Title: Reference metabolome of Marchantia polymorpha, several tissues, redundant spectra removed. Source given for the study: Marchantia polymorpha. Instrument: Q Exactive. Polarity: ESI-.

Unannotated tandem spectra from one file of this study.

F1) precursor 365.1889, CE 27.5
#peak_mz	Relative
54.948	2749
59.012	10000
61.029	2610
62.892	1899
129.037	2649
173.801	2360
201.026	2949
229.012	2590
283.264	6108

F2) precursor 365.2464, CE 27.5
#peak_mz	Relative
59.012	3921
108.061	1990
279.149	1801
283.264	10000

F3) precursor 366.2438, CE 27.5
#peak_mz	Relative
59.012	310
120.044	150
132.044	190
146.060	330
148.076	5049
149.079	140
366.244	10000

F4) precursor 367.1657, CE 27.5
#peak_mz	Relative
59.012	1180
61.987	360
73.028	410
83.049	270
195.138	690
205.160	370
221.154	480
223.170	1760
233.155	790
235.170	3440
251.165	3469
255.135	480
273.147	6841
273.184	360
273.189	360
275.201	4370
291.198	440
293.213	3130
309.111	1410
309.207	5698
310.211	360
367.166	10000

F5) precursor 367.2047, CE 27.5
#peak_mz	Relative
56.998	3540
59.012	10000
67.986	3369
130.103	4099
268.836	5278

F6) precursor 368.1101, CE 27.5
#peak_mz	Relative
61.987	10000
134.046	1040
159.056	200

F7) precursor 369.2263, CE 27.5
#peak_mz	Relative
72.992	2250
75.007	2040
78.958	1170
96.968	390
211.206	240
241.216	220
287.223	10000
288.227	320

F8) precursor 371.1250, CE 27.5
#peak_mz	Relative
94.065	280
104.049	210
106.065	1000
115.002	160
122.060	1510
124.076	200
130.029	330
134.060	3989
152.071	6958
162.055	5571
163.058	180
186.019	270
206.045	2771
218.045	480
269.131	170
313.119	360
325.119	150
327.136	310
341.115	780
371.125	10000

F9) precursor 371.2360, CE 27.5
#peak_mz	Relative
61.987	1730
119.049	3094
135.980	2123
248.871	2235
255.234	4763
327.268	10000

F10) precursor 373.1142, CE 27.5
#peak_mz	Relative
59.012	2810
61.987	240
96.959	1650
128.034	240
134.036	7319
136.015	5190
149.060	10000
150.063	370
151.039	8379
152.042	280
211.061	1860
275.125	220
373.114	2100

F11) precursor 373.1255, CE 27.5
#peak_mz	Relative
59.012	1030
75.007	3311
89.023	640
110.023	650
122.096	740
124.003	960
135.029	10000
151.039	520
153.006	610
166.014	480
167.118	530
168.102	520
193.098	3530
207.114	690
208.097	1770
209.093	3081
221.092	2061
233.093	540
251.104	1250
255.099	610
265.084	1790
311.126	3989

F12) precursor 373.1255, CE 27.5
#peak_mz	Relative
59.012	1730
71.012	440
75.007	2629
89.023	470
96.959	1070
100.003	1230
126.019	620
128.034	480
135.029	6030
136.016	800
140.107	880
151.039	1320
160.024	610
168.102	10000
193.098	740
196.098	400
209.093	430
211.109	640
212.092	1370
239.104	1281
255.099	5278
311.125	520
